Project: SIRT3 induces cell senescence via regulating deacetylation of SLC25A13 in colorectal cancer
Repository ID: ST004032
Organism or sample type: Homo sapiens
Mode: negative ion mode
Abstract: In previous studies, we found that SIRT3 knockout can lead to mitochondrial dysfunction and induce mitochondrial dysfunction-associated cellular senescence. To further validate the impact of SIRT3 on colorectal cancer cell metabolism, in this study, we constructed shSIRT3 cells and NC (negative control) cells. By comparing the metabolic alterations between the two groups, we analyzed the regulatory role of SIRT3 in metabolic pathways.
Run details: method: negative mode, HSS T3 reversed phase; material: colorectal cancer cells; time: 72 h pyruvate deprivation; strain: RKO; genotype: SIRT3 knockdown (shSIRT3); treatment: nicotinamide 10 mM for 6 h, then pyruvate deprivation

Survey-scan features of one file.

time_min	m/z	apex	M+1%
8.28	307.9984	1.4e6	-
8.28	370.9935	9.8e5	-
8.28	316.1500	8.0e5	-
8.28	374.1554	8.0e5	-
8.28	335.0172	7.5e5	-
8.28	345.9719	6.9e5	-
8.28	86.0229	5.7e5	-
8.28	388.1712	5.1e5	-
8.28	356.1452	4.9e5	-
8.28	346.1607	4.7e5	-
8.28	227.1387	4.5e5	-
8.28	144.0283	3.5e5	-
8.28	153.0288	3.5e5	-
8.28	342.9668	3.2e5	-
8.28	138.0290	3.2e5	-
8.28	80.9150	3.1e5	-
8.28	270.0055	2.8e5	-
8.28	328.1501	2.7e5	-
8.28	372.9905	2.3e5	-
8.28	97.0025	2.3e5	-
8.28	198.0505	2.0e5	-
8.28	409.0045	1.7e5	-
8.30	503.1438	1.2e6	-
8.30	186.0755	3.0e5	-
8.30	260.0767	2.5e5	-
8.30	194.0555	1.7e5	-
8.30	109.0025	1.6e5	-
8.30	210.0506	1.5e5	-
8.31	284.1605	9.6e5	-
8.31	293.1133	4.6e5	-
8.31	229.1545	4.5e5	-
8.31	366.1289	1.9e5	-
8.33	360.0859	1.2e6	-
8.33	575.1644	6.5e5	-
8.33	216.1228	6.3e5	-
8.33	214.0708	5.9e5	-
8.33	261.0870	5.1e5	-
8.33	285.0718	4.1e5	-
8.33	110.0229	3.2e5	-
8.33	418.1273	2.4e5	-
8.33	370.1267	2.1e5	-
8.33	125.0226	2.1e5	-
8.33	408.1398	1.8e5	-
8.35	415.0897	1.3e6	-
8.35	420.1068	1.2e6	-
8.35	242.0658	1.2e6	-
8.35	271.0690	1.1e6	-
8.35	507.0954	1.1e6	-
8.35	394.0089	1.1e6	-
8.35	335.1238	8.1e5	-
8.35	348.0039	7.9e5	-
8.35	288.0715	7.1e5	-
8.35	338.9826	7.0e5	-
8.35	390.0148	6.7e5	-
8.35	494.9415	5.3e5	-
8.35	353.0073	4.7e5	-
8.35	168.0649	4.5e5	-
8.35	366.0015	4.2e5	-
8.35	379.9857	4.2e5	-
8.35	537.0793	4.1e5	-
8.35	87.0433	4.0e5	-
8.35	347.0162	4.0e5	-
8.35	91.0282	2.6e5	-
8.35	416.9988	2.5e5	-
8.35	493.2403	2.3e5	-
8.35	159.0394	2.1e5	-
8.35	126.0178	2.1e5	-
8.35	171.0395	1.9e5	-
8.35	156.0397	1.6e5	-
8.36	503.2344	1.5e6	24
8.36	162.8373	1.0e6	-
8.36	170.8691	6.3e5	-
8.36	219.0861	4.4e5	-
8.36	180.0399	3.9e5	-
8.36	126.8791	3.9e5	-
8.36	517.1590	3.6e5	-
8.36	164.8344	3.0e5	-
8.36	365.1341	1.9e5	-
8.36	237.0614	1.8e5	-
8.36	336.1189	1.7e5	-
8.36	476.1689	1.7e5	-
8.38	160.8402	9.6e5	-
8.38	333.0901	6.3e5	-
8.38	172.8662	3.5e5	-
8.38	587.2662	2.3e5	-
8.38	217.8641	2.2e5	-
8.38	201.0756	2.0e5	-
8.38	337.1396	1.8e5	-
8.38	305.0800	1.7e5	-
8.40	123.0181	5.1e5	-
8.40	287.1060	4.2e5	-
8.40	182.8950	4.1e5	-
8.40	119.0232	3.2e5	-
8.40	219.0499	1.9e5	-
8.41	273.0330	1.7e6	-
8.41	612.2731	1.1e6	62
8.41	170.0442	8.0e5	-
8.41	344.1815	4.6e5	-
8.41	318.1084	4.5e5	-
8.41	589.1625	4.0e5	-
8.41	307.1289	3.8e5	-
8.41	414.0962	2.4e5	-
8.41	126.0542	2.3e5	-
8.41	418.0911	2.3e5	-
8.41	101.0589	2.2e5	-
8.43	784.1470	1.6e6	-
8.43	457.1133	1.0e6	-
8.43	348.8578	6.0e5	-
8.43	233.9292	4.7e5	-
8.43	342.1656	4.1e5	-
8.43	244.9742	3.9e5	-
8.43	369.0513	3.8e5	-
8.43	462.1536	3.6e5	-
8.43	243.1702	3.5e5	-
8.43	215.8671	2.9e5	-
8.43	205.9343	2.9e5	-
8.43	286.0922	2.0e5	-
8.43	162.8917	1.6e5	-
8.43	246.9409	1.6e5	-
8.46	140.0335	2.8e5	-
8.46	215.1274	1.7e5	-
8.48	340.1170	2.0e6	-
8.48	222.0758	1.0e6	-
8.48	313.0980	4.5e5	-
8.48	372.2126	1.8e5	-
8.48	245.0591	1.8e5	-
8.50	375.1296	2.0e6	-
8.50	255.0875	1.5e6	-
8.50	368.0196	9.8e5	-
8.50	271.1653	8.9e5	-
8.50	123.9446	6.7e5	-
8.50	96.0072	6.6e5	-
8.50	438.1243	5.5e5	-
8.50	303.0644	4.8e5	-
8.50	230.0657	4.8e5	-
8.50	411.1062	4.0e5	-
8.50	414.1170	3.2e5	-
8.50	475.0541	3.1e5	-
8.50	305.1165	2.7e5	-
8.50	404.1481	2.6e5	-
8.50	224.9195	2.2e5	-
8.50	227.8931	2.1e5	-
8.50	154.0128	1.9e5	-
8.50	380.0738	1.9e5	-
8.50	170.0554	1.6e5	-
8.51	225.8960	5.9e5	-
8.51	785.1501	5.4e5	30
8.51	252.0867	3.7e5	-
8.51	331.1498	3.6e5	-
8.51	99.0433	2.7e5	-
8.51	297.8259	2.5e5	-
8.51	205.0715	1.9e5	-
8.51	163.0383	1.6e5	-
8.53	197.8882	1.8e6	-
8.53	402.0960	1.8e6	-
8.53	306.0373	1.1e6	-
8.53	199.8853	6.7e5	-
8.53	384.1415	6.2e5	-
8.53	141.8662	5.8e5	-
8.53	511.7902	5.5e5	-
8.53	437.0851	4.9e5	-
8.53	197.9008	3.4e5	-
8.53	116.0698	3.3e5	-
8.53	224.0551	2.8e5	-
8.53	179.9347	2.6e5	-
8.53	153.8982	2.5e5	-
8.53	161.8740	1.9e5	-
8.53	186.9324	1.6e5	-
8.55	426.1884	1.1e6	-
8.55	447.1902	6.9e5	-
8.55	214.0707	6.8e5	-
8.55	432.1065	4.5e5	-
8.55	143.8633	3.4e5	-
8.55	477.1640	3.2e5	-
8.55	159.8769	2.9e5	-
8.55	141.9107	2.7e5	-
8.55	453.7845	2.4e5	-
8.55	229.9359	2.4e5	-
8.55	338.8292	1.5e5	-
8.55	125.8972	1.5e5	-
8.56	335.9834	1.7e6	-
8.56	838.4283	6.2e5	46
8.56	289.9780	5.3e5	-
8.56	148.0419	4.0e5	-
8.56	258.0407	3.3e5	-
8.56	287.1238	2.6e5	-
8.56	358.1971	2.6e5	-
8.56	277.1546	2.4e5	-
8.56	400.0455	2.0e5	-
8.56	339.1006	1.8e5	-
8.58	142.0491	1.4e6	-
8.58	250.1073	1.1e6	16
8.58	206.0478	7.0e5	-
8.58	91.0282	2.7e5	-
8.58	101.9230	2.1e5	-
8.58	176.0449	1.6e5	-
8.58	167.0445	1.6e5	-
8.58	438.1326	1.6e5	-
8.60	295.9104	2.0e6	-
8.60	285.8818	3.7e5	-
